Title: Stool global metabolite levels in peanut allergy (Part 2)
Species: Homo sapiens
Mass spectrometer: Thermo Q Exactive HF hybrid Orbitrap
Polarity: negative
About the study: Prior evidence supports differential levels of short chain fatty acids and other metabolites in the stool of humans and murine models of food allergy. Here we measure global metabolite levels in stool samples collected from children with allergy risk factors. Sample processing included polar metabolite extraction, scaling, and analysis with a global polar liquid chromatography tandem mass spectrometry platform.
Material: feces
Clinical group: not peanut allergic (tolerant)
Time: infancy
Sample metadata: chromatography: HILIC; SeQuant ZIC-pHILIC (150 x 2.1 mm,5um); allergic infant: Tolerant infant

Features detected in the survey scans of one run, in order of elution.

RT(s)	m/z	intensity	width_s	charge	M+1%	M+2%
663	119.0535	6.4e4	7	-	-	-
663	114.0550	5.8e4	23	-	-	-
663	115.0391	5.5e4	36	-	-	-
663	117.0549	4.5e4	15	-	-	-
663	196.0283	4.0e4	12	-	-	-
664	197.0450	6.2e4	14	-	-	-
664	161.0087	5.3e4	9	-	-	-
664	89.0085	4.6e4	19	-	-	-
664	128.0346	4.2e4	10	-	-	-
664	335.0962	3.7e4	13	-	-	-
665	89.0426	1.4e5	5	-	-	-
665	476.1980	5.3e4	10	-	-	-
665	344.0832	4.2e4	20	-	-	-
667	376.1096	2.3e5	14	1	11	-
667	173.0450	1.6e5	37	-	-	-
667	163.0605	8.9e4	34	-	-	-
667	89.0384	5.8e4	26	-	-	-
667	117.0185	5.7e4	25	-	-	-
667	349.0905	4.2e4	12	-	-	-
667	231.0507	4.1e4	27	-	-	-
667	91.0372	3.6e4	17	-	-	-
668	143.0343	2.1e5	28	-	-	-
668	342.1403	2.0e5	14	-	-	-
668	191.0556	1.7e5	29	-	-	-
668	272.0622	1.1e5	15	-	-	-
668	111.0191	1.1e5	14	-	-	-
668	218.0665	1.0e5	18	-	-	-
668	101.0598	9.4e4	8	-	-	-
668	281.0877	7.3e4	52	-	-	-
668	88.0067	6.8e4	13	-	-	-
668	74.9925	5.8e4	9	-	-	-
668	190.0718	5.1e4	14	-	-	-
668	238.0649	5.0e4	21	-	-	-
668	404.1048	3.5e4	9	-	-	-
669	143.0707	8.3e4	14	-	-	-
669	149.0449	6.8e4	29	-	-	-
669	155.0651	5.9e4	8	-	-	-
669	103.0391	5.6e4	15	-	-	-
669	202.0828	4.1e4	14	-	-	-
671	645.1879	7.1e4	23	-	-	-
671	89.0079	5.6e4	30	-	-	-
671	135.0445	5.1e4	11	-	-	-
671	147.0293	4.6e4	8	-	-	-
671	230.0665	3.7e4	21	-	-	-
672	245.0123	9.5e4	13	-	-	-
672	123.9013	8.7e4	24	-	-	-
672	203.0555	6.2e4	18	-	-	-
672	89.0367	5.2e4	20	-	-	-
672	417.5976	4.9e4	10	-	-	-
672	190.0713	4.2e4	22	-	-	-
672	189.0395	3.8e4	17	-	-	-
672	315.0545	3.8e4	10	-	-	-
673	208.0611	2.2e5	14	-	-	-
673	207.0506	1.9e5	18	1	6	-
673	367.1051	1.5e5	15	1	16	-
673	87.0077	1.2e5	22	-	-	-
673	92.0464	1.1e5	14	-	-	-
673	170.0454	1.0e5	11	-	-	-
673	180.0591	8.3e4	19	-	-	-
673	163.0242	8.0e4	15	-	-	-
673	374.0934	7.3e4	18	-	-	-
673	90.0267	5.8e4	54	-	-	-
673	74.9924	5.5e4	9	-	-	-
673	92.0206	5.4e4	19	-	-	-
673	171.1388	5.1e4	9	-	-	-
673	279.0724	4.1e4	13	-	-	-
673	247.0457	4.1e4	17	-	-	-
673	72.9920	3.5e4	11	-	-	-
674	115.0392	6.7e4	14	-	-	-
674	91.0389	6.2e4	28	-	-	-
674	103.9981	5.6e4	46	-	-	-
674	96.9764	5.3e4	33	-	-	-
674	132.0659	4.5e4	10	-	-	-
674	219.0869	4.2e4	11	-	-	-
674	366.1092	3.9e4	15	-	-	-
674	265.0565	3.8e4	15	-	-	-
674	260.0887	3.4e4	15	-	-	-
676	131.0343	1.9e5	9	-	-	-
676	339.0930	1.3e5	69	1	7	-
676	274.0781	1.1e5	11	-	-	-
676	209.0121	7.8e4	15	-	-	-
676	200.0557	7.8e4	9	-	-	-
676	217.0293	6.8e4	17	-	-	-
676	235.1700	6.5e4	119	-	-	-
676	225.0611	5.9e4	15	-	-	-
676	267.0718	5.8e4	18	-	-	-
676	201.0372	5.7e4	15	-	-	-
676	135.0292	5.4e4	13	-	-	-
676	399.1311	5.0e4	11	-	-	-
676	157.0501	4.5e4	42	-	-	-
676	205.0349	4.3e4	23	-	-	-
676	189.0402	4.2e4	14	-	-	-
676	233.0122	3.8e4	11	-	-	-
676	153.0184	3.5e4	9	-	-	-
677	88.0247	2.0e5	11	-	-	-
677	102.0550	1.7e5	15	-	-	-
677	149.0450	8.3e4	13	-	-	-
677	90.0264	6.4e4	17	1	14	-
677	85.0284	6.3e4	37	-	-	-
677	129.0548	6.0e4	19	-	-	-
677	89.0384	5.8e4	29	-	-	-
677	275.0230	4.7e4	10	-	-	-
677	227.1147	4.7e4	14	-	-	-
677	90.0433	4.5e4	17	-	-	-
677	138.0188	4.4e4	9	-	-	-
677	233.0663	3.9e4	9	-	-	-
677	148.0431	3.5e4	10	-	-	-
677	381.1015	3.5e4	9	-	-	-
678	146.0451	1.7e5	18	-	-	-
678	406.1021	5.0e4	10	-	-	-
678	215.1144	4.8e4	13	-	-	-
678	111.0078	4.7e4	14	-	-	-
678	147.0292	3.8e4	11	-	-	-
678	105.9351	3.4e4	6	-	-	-
679	121.0286	1.9e5	40	-	-	-
679	438.1285	1.5e5	15	-	-	-
679	225.0070	1.2e5	50	-	-	-
679	141.0162	1.2e5	15	-	-	-
679	336.0969	8.3e4	13	-	-	-
679	243.0177	7.8e4	49	-	-	-
679	171.1382	7.7e4	20	-	-	-
679	111.0080	6.2e4	12	-	-	-
679	472.1590	5.5e4	10	-	-	-
679	153.0162	5.0e4	20	-	-	-
679	233.1543	4.5e4	31	-	-	-
679	129.0912	4.0e4	17	-	-	-
679	326.0521	3.9e4	5	-	-	-
679	95.0128	3.5e4	14	-	-	-
681	499.1306	1.3e5	34	1	27	-
681	125.0101	9.6e4	5	-	-	-
681	216.0508	8.2e4	32	-	-	-
681	74.9926	7.6e4	15	-	-	-
681	175.0240	6.3e4	6	-	-	-
681	115.0392	5.9e4	12	-	-	-
681	334.0810	4.4e4	13	-	-	-
681	93.0178	4.4e4	5	-	-	-
681	125.0237	4.0e4	15	-	-	-
681	98.0234	4.0e4	13	-	-	-
681	173.0085	3.9e4	9	-	-	-
681	373.1350	3.6e4	10	-	-	-
682	80.0106	8.1e4	12	-	-	-
682	103.0390	8.1e4	20	-	-	-
682	129.0550	6.1e4	28	-	-	-
682	166.9568	5.3e4	69	-	-	-
682	131.0705	4.9e4	23	-	-	-
682	186.0516	4.5e4	6	-	-	-
682	131.0899	4.1e4	9	-	-	-
682	233.1026	4.0e4	22	-	-	-
682	349.0949	3.6e4	10	-	-	-
682	288.1200	3.6e4	8	-	-	-
683	436.1129	1.7e5	18	1	17	-
683	96.9688	9.5e4	29	-	-	-
683	127.0756	8.5e4	18	-	-	-
683	291.0721	8.2e4	23	-	-	-
683	141.0164	6.7e4	4	-	-	-
683	114.0552	6.6e4	27	-	-	-
683	117.0547	6.5e4	11	-	-	-
683	80.9640	4.3e4	34	-	-	-
683	325.0776	4.2e4	13	-	-	-
683	93.0002	3.9e4	33	-	-	-
683	195.0293	3.8e4	13	-	-	-
684	249.0219	1.3e5	10	-	-	-
684	362.0761	1.1e5	18	-	-	-
684	207.9892	7.6e4	14	-	-	-
684	111.0190	7.6e4	15	-	-	-
684	473.1514	5.8e4	8	-	-	-
684	160.5607	5.5e4	9	-	-	-
684	104.0180	5.4e4	13	-	-	-
684	161.5310	4.9e4	9	-	-	-
684	125.0060	4.5e4	5	-	-	-
684	343.1244	4.5e4	19	-	-	-
684	313.0709	3.7e4	7	-	-	-
686	383.1194	1.9e5	19	1	15	-
686	271.0039	1.6e5	13	-	-	-
686	510.1493	9.8e4	9	1	11	-
686	167.9965	7.4e4	10	-	-	-
686	117.0549	6.1e4	20	-	-	-
686	399.1138	5.1e4	10	-	-	-
686	138.0190	4.9e4	14	-	-	-
686	188.0102	4.8e4	8	-	-	-
686	468.1391	4.3e4	18	-	-	-
686	137.0237	4.0e4	18	-	-	-
686	364.0919	3.9e4	13	-	-	-
686	234.1692	3.8e4	7	-	-	-
686	286.0601	3.7e4	9	-	-	-
686	265.0190	3.5e4	7	-	-	-
687	144.0658	7.0e4	16	-	-	-
687	466.1238	6.3e4	25	-	-	-
687	134.9604	4.5e4	20	-	-	-
687	321.0726	4.2e4	14	-	-	-
688	124.0311	1.5e5	14	-	-	-
688	163.9991	1.4e5	14	-	-	-
688	175.0243	1.3e5	16	-	-	-
688	123.9821	8.0e4	12	-	-	-
688	91.0390	5.7e4	16	-	-	-
688	261.0728	5.2e4	16	-	-	-
688	165.0549	5.2e4	34	-	-	-
690	145.0611	1.4e5	13	-	-	-
690	164.0710	8.6e4	46	-	-	-
690	407.1166	3.9e4	14	-	-	-
691	144.0772	5.5e4	12	-	-	-
691	92.0205	5.5e4	26	-	-	-
691	123.9013	4.3e4	6	-	-	-
692	101.0599	9.0e4	26	-	-	-
692	124.0316	8.7e4	8	-	-	-
693	183.0294	9.8e4	16	1	14	-
693	115.0756	9.4e4	30	-	-	-
693	96.9764	7.2e4	12	-	-	-
693	297.9724	5.5e4	17	-	-	-
693	223.1084	5.0e4	15	-	-	-
693	265.0830	5.0e4	17	-	-	-
693	151.0397	4.1e4	11	-	-	-
693	135.0443	4.1e4	8	-	-	-
693	295.0934	3.8e4	14	-	-	-
693	93.0178	3.5e4	12	-	-	-
693	144.0661	3.4e4	8	-	-	-
695	172.9574	1.5e5	8	-	-	-
695	309.0826	7.3e4	48	-	-	-
695	123.9012	5.9e4	29	-	-	-
695	215.0321	4.3e4	8	-	-	-
695	143.0344	3.9e4	12	-	-	-
696	95.9790	1.2e5	44	-	-	-
696	268.0861	9.7e4	17	1	25	-
696	127.0756	8.7e4	35	-	-	-
696	211.0242	5.9e4	17	-	-	-
696	117.0549	4.4e4	14	-	-	-
696	122.9667	4.1e4	26	-	-	-
696	215.0555	3.7e4	28	-	-	-
696	80.9641	3.7e4	15	-	-	-
697	111.0190	9.7e4	24	-	-	-
697	96.9763	8.2e4	26	-	-	-
697	94.9961	7.3e4	29	-	-	-
697	115.0392	6.0e4	15	-	-	-
697	105.9351	4.6e4	25	-	-	-
697	145.0501	4.1e4	10	-	-	-
697	293.0425	3.6e4	13	-	-	-
697	246.0439	3.6e4	17	-	-	-
697	355.0877	3.4e4	21	-	-	-
699	207.0328	1.7e5	11	-	-	-
699	223.0456	1.3e5	17	-	-	-
699	173.0563	1.1e5	13	-	-	-
699	201.0397	9.7e4	17	-	-	-
699	94.9631	6.6e4	12	-	-	-
699	185.0815	6.4e4	14	-	-	-
699	76.9688	6.3e4	15	-	-	-
699	138.0190	3.8e4	12	-	-	-
700	128.0345	2.0e5	10	-	-	-
700	189.0398	3.9e4	24	-	-	-
700	88.0546	3.6e4	10	-	-	-
702	146.0134	2.2e5	10	1	3	-
702	94.9626	7.3e4	29	-	-	-
702	226.0390	5.7e4	4	-	-	-
702	131.0705	4.5e4	19	-	-	-
702	320.0111	4.2e4	12	-	-	-
704	130.0501	1.6e5	10	-	-	-
704	240.0510	1.4e5	12	-	-	-
704	242.1508	1.2e5	47	-	-	-
704	115.0756	7.3e4	6	-	-	-
704	78.9578	5.1e4	18	-	-	-
704	223.0277	4.8e4	14	-	-	-
704	327.0931	4.8e4	17	-	-	-
704	488.1621	4.7e4	12	-	-	-
704	91.0388	4.6e4	6	-	-	-
704	147.0422	3.9e4	11	-	-	-
704	245.0123	3.5e4	16	-	-	-
705	315.0809	1.4e5	10	1	20	-
705	243.0984	1.1e5	20	-	-	-
705	217.0348	9.4e4	12	-	-	-
705	76.9690	8.1e4	6	-	-	-
705	74.9926	7.7e4	12	-	-	-
705	94.9965	6.7e4	22	-	-	-
705	337.0627	5.4e4	12	-	-	-
705	151.0392	4.7e4	54	-	-	-
707	101.0596	8.5e4	32	-	-	-
707	202.0027	4.0e4	17	-	-	-
707	186.0250	3.4e4	12	-	-	-
708	146.0763	2.0e5	10	-	-	-
708	146.0125	1.9e5	10	-	-	-
708	221.0661	1.3e5	15	-	-	-
708	290.0702	1.1e5	14	-	-	-
708	205.0713	9.7e4	22	-	-	-
708	91.0390	5.9e4	6	-	-	-
708	132.0374	4.9e4	13	-	-	-
708	105.9352	4.8e4	10	-	-	-
708	173.4964	4.4e4	13	-	-	-
708	204.0509	3.9e4	37	-	-	-
708	174.5864	3.7e4	15	-	-	-
709	485.1512	1.2e5	27	-	-	-
709	219.0506	1.2e5	15	-	-	-
709	135.0444	9.4e4	22	-	-	-
709	175.0373	8.0e4	13	-	-	-
709	208.0197	6.4e4	17	-	-	-
709	114.0188	6.3e4	15	-	-	-
709	160.0608	5.3e4	9	-	-	-
709	89.0384	4.7e4	21	-	-	-
709	178.0428	4.5e4	17	-	-	-
709	151.0393	4.4e4	26	-	-	-
709	343.0759	4.4e4	8	-	-	-
709	98.0237	4.3e4	20	-	-	-
709	115.0028	3.7e4	12	-	-	-
709	234.1689	3.6e4	16	-	-	-
711	191.0555	2.2e5	30	1	11	-
711	249.0977	8.9e4	16	-	-	-
711	118.0501	6.5e4	12	-	-	-
711	203.0554	5.7e4	21	-	-	-
711	312.1087	5.5e4	28	-	-	-
711	166.9568	5.2e4	13	-	-	-
711	93.0003	3.8e4	27	-	-	-
711	111.0068	3.7e4	10	-	-	-
712	102.0734	1.6e5	12	-	-	-
712	101.0234	8.0e4	21	-	-	-
712	196.0221	7.6e4	13	-	-	-
712	103.9979	5.5e4	43	-	-	-
712	305.0511	5.4e4	24	-	-	-
714	115.0755	1.1e5	13	-	-	-
714	159.0293	1.1e5	12	-	-	-
714	287.1724	9.9e4	16	-	-	-
714	111.0191	8.8e4	22	-	-	-
714	173.0451	7.0e4	18	-	-	-
714	114.0552	6.6e4	34	-	-	-
714	123.9013	6.2e4	16	-	-	-
714	122.9667	5.1e4	16	-	-	-
714	89.0427	4.5e4	12	-	-	-
714	266.0701	4.2e4	26	-	-	-
714	112.0393	4.2e4	24	-	-	-
715	495.1703	1.7e5	27	1	24	-
715	174.0828	1.6e5	10	-	-	-
715	432.1738	1.1e5	23	-	-	-
715	124.0066	7.4e4	8	-	-	-
715	164.0711	7.2e4	35	-	-	-
715	76.9689	6.3e4	15	-	-	-
715	114.0189	5.7e4	7	-	-	-
715	181.0137	5.1e4	12	-	-	-
715	92.0206	4.8e4	27	-	-	-
715	117.0549	4.6e4	12	-	-	-
715	71.0126	3.5e4	9	-	-	-
717	147.0601	1.7e5	10	-	-	-
717	631.1729	1.4e5	24	-	-	-
717	160.0609	1.3e5	11	-	-	-
717	166.0537	1.2e5	105	-	-	-
717	102.0739	9.7e4	15	-	-	-
717	171.1385	8.6e4	68	-	-	-
717	159.0405	6.9e4	11	-	-	-
717	245.0332	6.3e4	21	-	-	-
717	90.0268	6.1e4	35	-	-	-
717	203.0668	5.6e4	12	-	-	-
717	134.9603	5.2e4	22	-	-	-
717	113.0236	4.9e4	16	-	-	-
717	142.0502	4.3e4	11	-	-	-
717	251.0035	3.9e4	15	-	-	-
717	247.0456	3.6e4	5	-	-	-
717	274.0566	3.6e4	17	-	-	-
718	173.9998	1.3e5	17	-	-	-
718	193.0171	9.1e4	15	-	-	-
718	133.0328	7.8e4	7	-	-	-
718	118.0501	6.8e4	17	-	-	-
718	91.0388	6.7e4	15	-	-	-
718	115.0392	5.9e4	31	-	-	-
718	146.6068	5.7e4	8	-	-	-
718	147.4531	5.3e4	8	-	-	-
718	128.0346	4.7e4	21	-	-	-
718	129.0550	4.1e4	29	-	-	-
718	140.9649	3.9e4	10	-	-	-
719	87.0077	1.4e5	16	-	-	-
719	102.0367	1.1e5	14	-	-	-
719	295.0668	7.4e4	15	-	-	-
719	85.0283	7.2e4	10	-	-	-
719	74.9926	7.1e4	10	-	-	-
719	174.0613	4.7e4	16	-	-	-
719	227.2016	3.9e4	5	-	-	-
719	287.0385	3.7e4	7	-	-	-
719	93.0002	3.5e4	25	-	-	-
721	218.0125	1.8e5	12	-	-	-
721	116.0937	1.7e5	15	-	-	-
721	264.1089	1.3e5	17	-	-	-
721	111.0078	1.0e5	14	-	-	-
721	127.0757	8.7e4	22	-	-	-
721	143.0343	8.3e4	17	-	-	-
721	154.0115	8.2e4	13	-	-	-
721	110.9845	7.9e4	10	-	-	-
721	93.0179	5.2e4	14	-	-	-
721	165.0551	4.9e4	41	-	-	-
721	148.0431	4.3e4	32	-	-	-
721	632.1760	4.1e4	19	-	-	-
722	265.1358	1.1e5	15	-	-	-
722	103.0390	9.9e4	22	-	-	-
722	234.0613	4.6e4	14	-	-	-
723	103.0585	8.3e4	7	-	-	-
723	85.0285	6.3e4	6	-	-	-
723	156.0295	5.8e4	22	-	-	-
723	89.0385	4.6e4	17	-	-	-
723	75.0076	4.2e4	28	-	-	-
723	126.0164	3.9e4	8	-	-	-
723	144.0272	3.6e4	6	-	-	-
723	161.0819	3.6e4	15	-	-	-
725	228.1714	1.9e5	21	1	15	-
725	116.0483	1.1e5	9	-	-	-
725	111.0191	8.4e4	10	-	-	-
725	202.0353	6.7e4	16	-	-	-
725	352.9968	6.2e4	13	-	-	-
